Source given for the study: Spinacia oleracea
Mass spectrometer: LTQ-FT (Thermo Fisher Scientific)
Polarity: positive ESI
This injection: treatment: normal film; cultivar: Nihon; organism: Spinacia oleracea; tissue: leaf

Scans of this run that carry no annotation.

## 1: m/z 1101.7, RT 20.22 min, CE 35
# m/z (Th) | abundance
339.2 | 7
485.2 | 16
486.2 | 12
504.1 | 4
607.3 | 12
647.4 | 22
665.2 | 100
891.3 | 4
892.4 | 4
988.5 | 5
1043.2 | 14
1083.5 | 27

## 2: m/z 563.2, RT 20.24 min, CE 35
# m/z (Th) | abundance
165.3 | 20
189.3 | 12
226.2 | 22
327.2 | 12
387.3 | 18
401.0 | 39
438.7 | 26
459.6 | 8
475.4 | 19
478.0 | 40
484.7 | 14
487.2 | 21
488.8 | 32
498.6 | 28
507.6 | 14
512.6 | 63
516.9 | 28
518.4 | 39
531.9 | 100
534.2 | 94
545.3 | 24
546.6 | 9

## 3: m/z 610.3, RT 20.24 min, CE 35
# m/z (Th) | abundance
195.1 | 17
236.2 | 10
365.2 | 14
366.3 | 5
368.2 | 11
397.2 | 91
398.3 | 23
434.2 | 4
436.1 | 12
448.2 | 100
449.2 | 24
577.2 | 23
578.2 | 10

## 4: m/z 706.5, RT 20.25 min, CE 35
# m/z (Th) | abundance
593.6 | 43
606.9 | 100
612.2 | 42
647.0 | 25
650.5 | 29
654.5 | 26
658.2 | 69
675.4 | 34
680.3 | 27
681.7 | 25
682.5 | 32
683.8 | 70

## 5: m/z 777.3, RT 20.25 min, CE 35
# m/z (Th) | abundance
593.5 | 38
606.8 | 100
607.4 | 58
611.9 | 43
682.6 | 53
714.3 | 40
718.9 | 38
751.8 | 35
752.7 | 48
760.1 | 50
764.5 | 61

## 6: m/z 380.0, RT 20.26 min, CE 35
# m/z (Th) | abundance
310.2 | 13
311.2 | 47
312.0 | 100

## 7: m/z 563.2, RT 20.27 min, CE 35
# m/z (Th) | abundance
177.1 | 26
182.5 | 14
227.4 | 16
350.1 | 15
351.4 | 18
381.2 | 14
395.3 | 16
399.9 | 29
401.7 | 31
432.8 | 70
444.1 | 42
473.3 | 20
489.4 | 20
495.0 | 59
509.8 | 32
517.6 | 10
519.4 | 39
531.8 | 100
545.4 | 15
546.6 | 28
554.4 | 69

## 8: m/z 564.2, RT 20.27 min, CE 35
# m/z (Th) | abundance
177.2 | 14
280.1 | 38
343.8 | 47
388.0 | 30
401.7 | 63
409.2 | 30
415.3 | 24
432.3 | 27
456.5 | 72
471.6 | 36
472.9 | 15
473.8 | 39
475.2 | 31
476.5 | 24
489.8 | 25
510.6 | 86
528.1 | 29
534.9 | 100
536.5 | 30
537.2 | 74
541.0 | 23
546.3 | 39

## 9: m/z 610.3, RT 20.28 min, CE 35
# m/z (Th) | abundance
195.1 | 18
236.1 | 9
365.3 | 13
366.2 | 4
368.2 | 12
397.3 | 95
398.3 | 23
436.1 | 13
448.2 | 100
449.2 | 23
577.2 | 24
578.2 | 8

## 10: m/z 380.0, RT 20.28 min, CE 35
# m/z (Th) | abundance
310.1 | 5
311.2 | 27
311.9 | 100

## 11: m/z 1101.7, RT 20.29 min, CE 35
# m/z (Th) | abundance
339.2 | 5
485.2 | 18
486.2 | 10
504.2 | 6
607.2 | 9
632.3 | 4
647.2 | 29
665.3 | 100
891.5 | 4
892.4 | 4
1043.4 | 17
1083.6 | 20

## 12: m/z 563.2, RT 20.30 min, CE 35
# m/z (Th) | abundance
207.2 | 19
243.3 | 8
294.4 | 9
400.4 | 47
401.4 | 25
417.8 | 26
419.2 | 11
441.2 | 44
446.9 | 39
466.3 | 34
485.2 | 13
491.3 | 36
501.9 | 49
512.5 | 29
518.5 | 20
524.9 | 60
533.5 | 58
545.1 | 15
552.1 | 100

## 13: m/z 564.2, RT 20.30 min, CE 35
# m/z (Th) | abundance
333.0 | 45
351.2 | 23
351.9 | 33
353.2 | 14
371.2 | 46
388.2 | 42
419.8 | 17
434.4 | 20
435.4 | 42
475.9 | 61
495.8 | 49
501.1 | 33
520.2 | 33
529.3 | 100
536.2 | 32
543.0 | 98
545.7 | 73

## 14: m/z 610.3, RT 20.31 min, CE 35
# m/z (Th) | abundance
195.1 | 17
236.2 | 9
365.2 | 15
366.2 | 5
368.2 | 13
397.2 | 97
398.3 | 25
436.1 | 13
448.2 | 100
449.2 | 25
577.3 | 24
578.4 | 8

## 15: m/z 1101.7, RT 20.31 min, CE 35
# m/z (Th) | abundance
339.3 | 6
485.2 | 24
486.1 | 8
504.3 | 5
607.3 | 12
632.3 | 5
647.2 | 28
665.2 | 100
891.4 | 5
970.6 | 7
1043.4 | 15
1083.4 | 23

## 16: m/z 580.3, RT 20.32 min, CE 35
# m/z (Th) | abundance
223.3 | 6
236.3 | 10
267.4 | 8
335.3 | 18
336.1 | 18
359.6 | 6
367.3 | 100
368.3 | 82
397.3 | 9
448.3 | 10
473.6 | 11
529.0 | 11
532.1 | 16
535.1 | 11
536.1 | 6
537.3 | 8
542.6 | 11
547.2 | 24
548.2 | 32
550.1 | 17
551.0 | 11
561.9 | 13

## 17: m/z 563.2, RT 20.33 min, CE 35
# m/z (Th) | abundance
191.2 | 5
314.1 | 11
315.2 | 9
339.2 | 6
363.0 | 4
370.6 | 28
387.1 | 19
432.5 | 8
433.2 | 4
440.7 | 6
495.9 | 16
501.4 | 5
503.0 | 5
520.6 | 7
523.7 | 10
533.8 | 12
543.0 | 18
545.1 | 100
546.0 | 29
548.0 | 30
553.2 | 20
554.0 | 16

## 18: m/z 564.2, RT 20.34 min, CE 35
# m/z (Th) | abundance
270.1 | 21
298.4 | 36
314.3 | 21
316.3 | 29
353.2 | 42
385.2 | 23
401.1 | 28
430.9 | 55
433.9 | 30
435.1 | 15
482.8 | 82
488.4 | 25
509.4 | 13
521.7 | 100
526.9 | 35
534.4 | 74
546.3 | 53
547.0 | 35
548.0 | 22
549.2 | 65
554.7 | 28

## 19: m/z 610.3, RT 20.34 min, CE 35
# m/z (Th) | abundance
195.2 | 16
236.1 | 11
365.2 | 13
366.2 | 4
368.1 | 11
397.2 | 96
398.3 | 20
436.1 | 11
448.2 | 100
449.2 | 22
577.3 | 25
578.3 | 8

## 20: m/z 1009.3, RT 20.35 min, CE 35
# m/z (Th) | abundance
321.2 | 5
332.0 | 6
347.0 | 100
389.4 | 5
460.6 | 8
500.9 | 5
509.1 | 27
696.0 | 15
776.7 | 13
834.0 | 4
846.4 | 14
873.9 | 17
918.8 | 5
974.0 | 12
975.0 | 7
976.3 | 5
982.5 | 6
987.8 | 8
991.2 | 24

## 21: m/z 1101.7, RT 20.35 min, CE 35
# m/z (Th) | abundance
339.0 | 7
391.2 | 4
485.3 | 20
486.3 | 7
504.1 | 4
607.1 | 7
632.2 | 6
647.2 | 27
665.2 | 100
891.3 | 8
892.2 | 7
970.4 | 5
1043.4 | 16
1083.6 | 27

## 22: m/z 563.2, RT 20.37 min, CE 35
# m/z (Th) | abundance
210.1 | 11
275.3 | 8
307.1 | 6
372.5 | 6
381.5 | 10
384.9 | 5
387.6 | 6
400.7 | 22
401.6 | 23
411.3 | 8
461.5 | 19
475.9 | 7
485.8 | 13
489.1 | 19
513.9 | 9
519.0 | 5
531.2 | 6
533.6 | 100
534.4 | 23
545.4 | 25
548.2 | 17
553.9 | 18

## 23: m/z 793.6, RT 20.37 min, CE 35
# m/z (Th) | abundance
747.5 | 35
750.8 | 26
769.8 | 20
774.5 | 100

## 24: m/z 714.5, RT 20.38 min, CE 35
# m/z (Th) | abundance
360.1 | 18
561.2 | 23
643.7 | 28
685.3 | 17
697.1 | 100
698.1 | 23

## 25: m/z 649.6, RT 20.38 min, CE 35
# m/z (Th) | abundance
360.0 | 8
561.1 | 20
634.0 | 100
635.6 | 8
637.9 | 7

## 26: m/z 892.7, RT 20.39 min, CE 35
# m/z (Th) | abundance
747.6 | 50
764.4 | 49
831.2 | 50
854.4 | 100
856.3 | 97
871.3 | 63

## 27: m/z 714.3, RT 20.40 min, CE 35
# m/z (Th) | abundance
561.2 | 50
643.7 | 36
678.4 | 32
685.4 | 42
690.9 | 37
695.0 | 36
697.0 | 100

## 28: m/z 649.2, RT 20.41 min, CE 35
# m/z (Th) | abundance
360.0 | 16
561.1 | 23
632.1 | 18
633.7 | 100
634.6 | 22
635.7 | 17

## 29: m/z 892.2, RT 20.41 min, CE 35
# m/z (Th) | abundance
360.0 | 39
747.7 | 100
847.8 | 70
856.6 | 65
868.9 | 48
870.5 | 43
871.2 | 60
876.2 | 33

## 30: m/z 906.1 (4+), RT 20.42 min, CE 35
# m/z (Th) | abundance
873.9 | 14
877.4 | 8
1070.4 | 8
1076.1 | 14
1082.0 | 12
1082.8 | 23
1088.3 | 49
1089.1 | 11
1105.5 | 13
1109.2 | 10
1110.0 | 14
1115.2 | 31
1115.8 | 49
1121.1 | 100
1121.9 | 56
1131.8 | 25
1132.6 | 14
1145.8 | 10
1159.4 | 23
1163.9 | 12
1164.7 | 16
1170.1 | 33

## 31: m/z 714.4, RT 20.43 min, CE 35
# m/z (Th) | abundance
360.0 | 25
643.6 | 40
652.9 | 23
685.2 | 26
689.0 | 25
697.0 | 100

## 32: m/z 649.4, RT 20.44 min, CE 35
# m/z (Th) | abundance
473.1 | 12
560.8 | 13
561.4 | 17
632.1 | 11
633.8 | 100
635.9 | 10

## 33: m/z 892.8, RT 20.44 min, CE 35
# m/z (Th) | abundance
747.5 | 85
805.1 | 39
856.6 | 46
866.6 | 36
868.5 | 85
869.3 | 73
870.5 | 48
871.3 | 100
876.1 | 41

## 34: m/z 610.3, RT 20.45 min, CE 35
# m/z (Th) | abundance
195.1 | 17
236.1 | 9
365.2 | 16
366.2 | 6
368.2 | 11
397.2 | 97
398.3 | 22
436.1 | 14
448.2 | 100
449.2 | 22
577.2 | 24
578.3 | 7

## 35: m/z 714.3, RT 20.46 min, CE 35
# m/z (Th) | abundance
561.1 | 24
643.8 | 22
678.3 | 20
695.3 | 22
697.0 | 100

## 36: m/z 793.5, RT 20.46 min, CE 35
# m/z (Th) | abundance
747.6 | 69
750.6 | 38
772.4 | 27
774.3 | 100

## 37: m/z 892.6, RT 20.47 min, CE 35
# m/z (Th) | abundance
747.9 | 58
797.0 | 34
847.8 | 55
868.5 | 79
870.8 | 100
876.2 | 46

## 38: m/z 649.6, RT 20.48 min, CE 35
# m/z (Th) | abundance
360.1 | 13
561.1 | 14
633.9 | 100
634.8 | 10
635.6 | 8

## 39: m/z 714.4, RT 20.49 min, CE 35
# m/z (Th) | abundance
360.0 | 31
560.9 | 22
612.2 | 21
678.2 | 26
685.2 | 26
697.0 | 100
698.5 | 26
700.0 | 23

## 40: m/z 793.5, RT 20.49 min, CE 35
# m/z (Th) | abundance
360.0 | 15
747.9 | 23
750.8 | 28
758.1 | 14
772.4 | 28
774.3 | 100

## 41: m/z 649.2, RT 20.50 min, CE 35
# m/z (Th) | abundance
360.1 | 8
560.8 | 9
611.8 | 8
632.5 | 8
633.6 | 100

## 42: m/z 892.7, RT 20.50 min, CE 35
# m/z (Th) | abundance
360.1 | 33
747.7 | 60
837.8 | 34
854.7 | 43
856.6 | 63
866.7 | 46
868.6 | 84
870.8 | 100
876.0 | 37

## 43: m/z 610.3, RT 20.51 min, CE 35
# m/z (Th) | abundance
195.1 | 16
236.2 | 11
365.3 | 13
368.1 | 12
397.2 | 95
398.3 | 27
436.2 | 12
448.2 | 100
449.3 | 26
577.2 | 22
578.3 | 9

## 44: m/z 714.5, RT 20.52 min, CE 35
# m/z (Th) | abundance
360.0 | 24
396.6 | 24
561.2 | 34
678.4 | 32
695.3 | 62
697.1 | 100

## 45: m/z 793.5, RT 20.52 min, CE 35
# m/z (Th) | abundance
747.6 | 95
750.7 | 84
751.6 | 43
753.7 | 67
769.9 | 35
774.3 | 100
775.1 | 36

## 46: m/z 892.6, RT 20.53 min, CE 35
# m/z (Th) | abundance
796.6 | 36
847.8 | 35
860.2 | 28
864.3 | 38
866.8 | 47
868.7 | 100
871.1 | 85
876.1 | 43

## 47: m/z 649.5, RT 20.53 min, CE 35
# m/z (Th) | abundance
360.0 | 8
561.3 | 28
565.4 | 6
632.1 | 16
633.9 | 100
635.0 | 17

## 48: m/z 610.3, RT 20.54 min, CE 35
# m/z (Th) | abundance
195.2 | 17
236.2 | 9
365.2 | 14
366.3 | 4
368.1 | 10
397.2 | 85
398.2 | 21
436.2 | 12
448.2 | 100
449.3 | 20
577.2 | 22
578.2 | 9

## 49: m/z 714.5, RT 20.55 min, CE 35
# m/z (Th) | abundance
360.1 | 25
561.2 | 28
678.6 | 23
685.5 | 27
689.6 | 29
695.4 | 39
697.0 | 100

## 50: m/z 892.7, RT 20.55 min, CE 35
# m/z (Th) | abundance
742.1 | 36
748.0 | 63
838.0 | 26
852.6 | 25
856.9 | 32
861.9 | 34
866.7 | 32
868.7 | 27
870.9 | 100
876.0 | 25

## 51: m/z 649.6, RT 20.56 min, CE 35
# m/z (Th) | abundance
473.2 | 10
561.2 | 31
633.8 | 100

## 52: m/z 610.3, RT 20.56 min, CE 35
# m/z (Th) | abundance
195.1 | 16
236.2 | 9
365.2 | 13
366.2 | 5
368.2 | 11
397.2 | 100
398.2 | 20
436.1 | 13
448.2 | 97
449.3 | 21
577.2 | 23
578.3 | 7

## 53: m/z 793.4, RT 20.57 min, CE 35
# m/z (Th) | abundance
359.9 | 39
744.3 | 43
747.9 | 57
750.6 | 96
769.2 | 38
772.4 | 66
773.9 | 43
774.5 | 100

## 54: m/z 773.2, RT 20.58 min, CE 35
# m/z (Th) | abundance
302.1 | 9
317.2 | 100
359.2 | 5
449.1 | 6
479.0 | 7
640.9 | 8

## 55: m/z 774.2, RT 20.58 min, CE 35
# m/z (Th) | abundance
314.1 | 11
317.2 | 100
318.2 | 57
360.3 | 12
450.3 | 11
480.1 | 13
520.4 | 10
580.3 | 6
598.3 | 10
611.4 | 15
629.1 | 8
641.9 | 13
653.1 | 16
671.1 | 9
680.0 | 7
726.2 | 12
728.5 | 11
745.1 | 18
747.7 | 21
749.0 | 10
751.6 | 76
756.4 | 11

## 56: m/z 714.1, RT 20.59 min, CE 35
# m/z (Th) | abundance
359.9 | 17
561.2 | 38
676.7 | 20
695.4 | 51
697.1 | 100

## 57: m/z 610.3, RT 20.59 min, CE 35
# m/z (Th) | abundance
195.1 | 20
236.3 | 8
365.2 | 13
366.2 | 7
368.3 | 12
397.2 | 98
398.2 | 24
436.2 | 15
448.2 | 100
449.3 | 25
577.2 | 23
578.3 | 8

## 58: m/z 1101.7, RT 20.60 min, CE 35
# m/z (Th) | abundance
339.2 | 4
391.2 | 4
485.2 | 16
486.2 | 9
504.3 | 6
607.3 | 9
647.3 | 26
665.2 | 100
891.3 | 6
892.4 | 5
1043.3 | 13
1073.5 | 4
1083.6 | 30

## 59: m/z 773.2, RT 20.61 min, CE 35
# m/z (Th) | abundance
302.2 | 13
317.1 | 100
359.2 | 6
449.2 | 8
479.0 | 8
611.1 | 4
641.0 | 4

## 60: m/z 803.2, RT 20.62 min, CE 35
# m/z (Th) | abundance
332.1 | 18
347.2 | 100
389.1 | 8
479.0 | 6
509.0 | 10
640.8 | 6
729.1 | 6

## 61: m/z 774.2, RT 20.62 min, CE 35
# m/z (Th) | abundance
317.2 | 60
318.1 | 100
360.0 | 27
449.1 | 35
450.2 | 17
528.3 | 10
579.5 | 35
580.5 | 15
598.3 | 36
602.9 | 11
606.0 | 13
611.3 | 23
612.1 | 17
615.6 | 10
618.7 | 15
622.6 | 17
646.6 | 9
690.6 | 15
692.4 | 9
736.4 | 12
748.7 | 12
756.4 | 13

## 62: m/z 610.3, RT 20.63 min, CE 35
# m/z (Th) | abundance
195.1 | 17
236.1 | 9
365.2 | 13
366.2 | 5
368.2 | 10
397.2 | 100
398.2 | 25
436.2 | 13
448.2 | 99
449.2 | 26
577.3 | 23
578.3 | 8

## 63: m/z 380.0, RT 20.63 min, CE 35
# m/z (Th) | abundance
310.0 | 8
311.0 | 28
312.0 | 100
